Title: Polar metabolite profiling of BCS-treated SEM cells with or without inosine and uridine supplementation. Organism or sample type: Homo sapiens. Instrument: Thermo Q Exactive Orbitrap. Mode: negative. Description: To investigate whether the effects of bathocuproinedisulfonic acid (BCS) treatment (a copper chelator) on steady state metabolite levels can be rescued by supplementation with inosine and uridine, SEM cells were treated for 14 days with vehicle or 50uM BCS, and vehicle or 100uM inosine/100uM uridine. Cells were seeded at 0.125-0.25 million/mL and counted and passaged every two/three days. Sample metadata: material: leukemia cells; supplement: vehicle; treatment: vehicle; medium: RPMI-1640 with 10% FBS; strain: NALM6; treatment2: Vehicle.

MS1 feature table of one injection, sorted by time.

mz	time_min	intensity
315.036	13.97	6.6e4
443.935	13.97	3.4e4
102.020	13.97	2.6e4
459.041	13.97	2.6e4
477.052	13.97	2.4e4
131.084	13.99	6.9e5
110.026	13.99	4.1e5
138.095	13.99	1.9e5
228.994	13.99	1.6e5
205.095	13.99	9.3e4
235.079	13.99	8.7e4
156.079	13.99	7.2e4
244.987	13.99	3.6e4
169.027	13.99	3.5e4
245.039	13.99	3.2e4
401.057	13.99	2.8e4
562.972	14.01	1.2e5
178.061	14.01	1.0e5
196.977	14.01	9.8e4
369.198	14.01	7.6e4
379.207	14.01	5.4e4
182.110	14.01	4.7e4
253.002	14.01	4.4e4
360.971	14.01	3.2e4
330.980	14.01	3.1e4
183.114	14.03	1.2e6
245.087	14.03	3.6e4
100.004	14.05	4.2e4
187.072	14.05	3.6e4
118.011	14.05	3.3e4
287.004	14.05	3.1e4
243.015	14.05	2.6e4
409.043	14.05	2.4e4
180.031	14.07	4.1e4
563.974	14.07	3.1e4
139.011	14.07	3.1e4
226.997	14.08	4.3e5
254.016	14.08	1.2e5
117.930	14.08	5.9e4
203.021	14.08	4.2e4
165.032	14.08	3.4e4
166.052	14.08	2.9e4
80.965	14.10	8.2e5
89.024	14.10	7.2e5
442.932	14.10	2.1e5
274.950	14.10	7.4e4
403.052	14.10	4.6e4
151.041	14.10	3.9e4
236.005	14.10	3.8e4
175.088	14.10	3.4e4
199.026	14.10	3.1e4
208.987	14.12	7.6e4
280.982	14.12	4.7e4
194.047	14.12	2.9e4
371.062	14.12	2.9e4
134.896	14.14	1.1e5
136.893	14.14	4.3e4
182.994	14.14	3.6e4
444.928	14.14	3.2e4
263.041	14.14	2.8e4
108.005	14.14	2.8e4
153.993	14.14	2.4e4
164.985	14.16	3.8e4
212.003	14.16	3.8e4
445.062	14.16	3.2e4
155.948	14.16	2.4e4
116.930	14.18	5.2e5
277.056	14.18	2.9e5
259.046	14.18	2.3e5
382.965	14.18	1.5e5
252.966	14.18	3.8e4
207.015	14.18	3.7e4
210.034	14.18	2.7e4
149.010	14.20	7.6e4
261.025	14.20	3.5e4
210.932	14.20	3.3e4
391.033	14.20	3.2e4
286.912	14.20	2.9e4
198.987	14.20	2.8e4
254.982	14.22	1.2e6
174.964	14.22	3.3e4
222.983	14.22	2.8e4
609.097	14.22	2.7e4
229.036	14.22	2.6e4
194.907	14.24	8.9e5
394.986	14.24	7.0e4
143.036	14.24	2.9e4
150.003	14.24	2.5e4
195.907	14.26	1.4e5
192.912	14.26	6.2e4
112.939	14.26	4.7e4
270.976	14.26	4.0e4
169.027	14.26	3.7e4
401.036	14.26	2.9e4
80.965	14.28	7.6e5
119.000	14.28	3.2e5
291.953	14.28	5.0e4
213.041	14.28	3.1e4
170.981	14.28	2.9e4
123.058	14.28	2.8e4
199.955	14.28	2.5e4
503.981	14.30	5.2e4
456.024	14.30	4.8e4
178.052	14.30	2.6e4
190.984	14.32	4.2e4
419.047	14.32	3.8e4
136.864	14.32	2.6e4
191.012	14.32	2.5e4
240.052	14.32	2.4e4
343.031	14.32	2.4e4
127.041	14.34	3.1e4
481.977	14.34	2.8e4
216.993	14.34	2.8e4
507.063	14.36	9.1e4
206.047	14.36	3.3e4
94.984	14.36	2.8e4
273.942	14.38	5.0e4
235.171	14.38	3.0e4
373.042	14.40	1.9e5
396.970	14.42	1.4e5
196.904	14.42	4.7e4
187.062	14.42	3.2e4
94.984	14.42	2.5e4
210.035	14.44	4.0e4
126.906	14.44	3.3e4
156.945	14.44	2.5e4
150.003	14.44	2.4e4
168.083	14.46	2.9e4
290.968	14.46	2.6e4
184.992	14.46	2.4e4
157.052	14.48	3.0e4
533.078	14.48	2.8e4
138.943	14.48	2.3e4
210.932	14.52	3.1e4
389.036	14.52	2.4e4
80.965	14.54	7.7e5
356.026	14.54	1.0e5
313.020	14.54	4.8e4
242.961	14.54	3.9e4
217.977	14.54	3.3e4
269.131	14.54	3.2e4
174.014	14.54	2.8e4
163.053	14.54	2.6e4
222.983	14.54	2.5e4
383.966	14.56	5.1e4
276.932	14.56	3.2e4
137.045	14.56	2.8e4
143.036	14.56	2.8e4
504.930	14.56	2.6e4
445.062	14.58	3.2e4
136.864	14.58	3.0e4
381.970	14.60	3.2e5
312.008	14.60	1.5e5
417.067	14.60	6.9e4
394.944	14.60	4.6e4
477.052	14.60	2.9e4
136.941	14.60	2.8e4
194.988	14.60	2.6e4
261.966	14.62	3.0e4
198.987	14.62	2.8e4
289.057	14.62	2.4e4
189.041	14.62	2.4e4
365.995	14.64	3.0e4
450.948	14.64	2.7e4
80.965	14.66	8.1e5
89.024	14.66	6.5e5
288.950	14.66	8.1e4
531.976	14.66	5.1e4
389.985	14.66	4.9e4
197.997	14.66	3.8e4
197.978	14.66	3.2e4
187.062	14.66	3.1e4
281.249	14.66	3.0e4
200.003	14.66	2.5e4
240.052	14.66	2.3e4
204.031	14.66	2.3e4
384.003	14.68	3.5e5
272.883	14.68	2.5e5
396.970	14.68	1.5e5
273.883	14.68	5.7e4
293.997	14.68	3.8e4
207.015	14.68	3.0e4
274.880	14.68	2.8e4
315.001	14.68	2.4e4
185.988	14.70	4.6e5
155.990	14.70	6.0e4
391.033	14.70	3.3e4
261.062	14.70	2.7e4
254.982	14.72	1.2e6
80.965	14.72	8.0e5
198.955	14.72	1.9e5
141.021	14.72	1.5e5
394.938	14.72	6.8e4
442.962	14.72	3.9e4
593.977	14.72	2.6e4
607.938	14.72	2.5e4
394.757	14.72	2.5e4
187.983	14.72	2.4e4
243.016	14.72	2.4e4
229.977	14.74	1.1e6
